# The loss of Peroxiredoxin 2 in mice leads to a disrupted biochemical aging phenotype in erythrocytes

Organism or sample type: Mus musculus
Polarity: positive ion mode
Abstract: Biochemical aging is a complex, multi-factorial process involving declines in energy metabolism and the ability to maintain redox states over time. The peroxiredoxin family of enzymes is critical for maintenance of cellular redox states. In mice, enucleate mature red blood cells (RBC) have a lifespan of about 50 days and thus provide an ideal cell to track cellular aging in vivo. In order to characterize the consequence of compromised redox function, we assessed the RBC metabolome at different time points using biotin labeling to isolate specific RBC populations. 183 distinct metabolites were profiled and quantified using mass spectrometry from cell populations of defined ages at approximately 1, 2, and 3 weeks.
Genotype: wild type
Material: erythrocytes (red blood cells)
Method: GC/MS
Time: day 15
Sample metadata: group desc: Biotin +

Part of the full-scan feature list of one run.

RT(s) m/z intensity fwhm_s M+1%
330 187.9 1.0e5 3 -
331 120.1 6.4e4 2 -
332 102.2 6.7e4 1 -
332 192.9 7.3e4 1 -
332 86.1 6.6e4 3 -
332 84.1 1.1e5 1 -
333 392.2 3.0e5 2 32
333 191.6 1.1e5 2 -
334 391.2 7.6e4 2 -
334 295.2 7.2e4 2 -
334 206.1 2.4e5 2 -
334 133.0 2.2e5 2 -
334 337.2 2.2e5 1 -
334 146.2 2.2e5 1 -
334 188.2 2.1e5 2 -
334 232.1 2.0e5 1 21
334 247.1 1.7e5 1 -
334 151.2 1.3e5 1 -
334 219.2 1.2e5 1 -
334 251.1 1.1e5 2 -
334 218.4 1.0e5 2 -
334 211.1 9.6e4 2 -
334 145.1 8.5e4 1 -
334 158.2 7.7e4 1 20
334 390.2 7.3e4 2 -
334 174.4 7.2e4 1 -
334 119.9 7.1e4 2 -
334 203.5 6.8e4 1 -
334 177.1 6.7e4 1 21
334 115.1 6.6e4 1 -
334 149.6 6.4e4 1 -
334 336.3 2.8e5 2 -
334 208.1 2.8e5 2 -
334 252.1 2.7e5 1 19
334 193.1 2.1e5 1 19
334 149.0 1.8e5 2 14
334 59.1 1.8e5 2 -
334 148.1 1.7e5 5 -
334 71.5 1.6e5 2 -
334 131.1 1.6e5 2 -
334 76.0 1.4e5 2 -
334 117.1 1.3e5 1 -
334 190.1 1.0e5 1 -
334 71.0 9.9e4 1 -
334 99.1 9.6e4 1 -
334 102.7 9.0e4 1 -
334 338.3 8.7e4 1 -
334 85.1 7.3e4 2 -
334 175.1 7.0e4 2 -
334 196.1 6.3e4 1 -
334 216.3 1.4e5 2 -
334 174.0 9.2e4 2 -
334 70.1 8.3e4 2 -
335 267.1 6.3e4 1 -
337 148.5 8.7e4 2 -
337 197.2 1.2e5 1 -
337 186.1 1.2e5 1 -
338 78.1 9.9e4 2 -
338 56.1 9.6e4 3 -
338 145.4 8.2e4 4 -
338 179.0 7.8e4 1 -
338 195.0 7.5e4 1 -
338 221.2 2.8e5 1 15
338 266.1 2.5e5 1 -
338 243.1 1.8e5 1 -
338 188.1 1.8e5 2 -
338 71.4 1.8e5 2 -
338 242.2 1.7e5 1 -
338 175.2 1.6e5 1 -
338 59.1 1.6e5 2 -
338 134.7 1.1e5 1 -
338 102.0 1.1e5 1 -
338 178.1 1.0e5 2 -
338 180.2 9.9e4 2 -
338 194.1 9.2e4 2 -
338 96.1 8.7e4 2 -
338 228.1 8.7e4 1 -
338 189.2 7.9e4 2 -
338 189.8 7.9e4 2 -
338 131.1 3.2e5 1 -
338 100.1 3.0e5 1 -
338 220.9 2.3e5 2 -
338 193.1 2.2e5 2 -
338 177.1 2.0e5 2 -
338 191.2 1.8e5 2 -
338 76.1 1.7e5 3 -
338 58.1 1.6e5 2 -
338 168.1 1.6e5 1 17
338 70.1 1.2e5 3 -
338 158.1 1.2e5 1 -
338 70.9 1.2e5 2 -
338 176.2 1.2e5 1 -
338 150.2 9.5e4 2 -
338 173.4 9.4e4 2 -
338 58.7 9.4e4 2 -
338 262.0 8.9e4 1 -
338 120.0 8.8e4 2 -
338 119.1 8.6e4 1 -
338 144.2 8.0e4 2 -
338 130.0 6.9e4 2 -
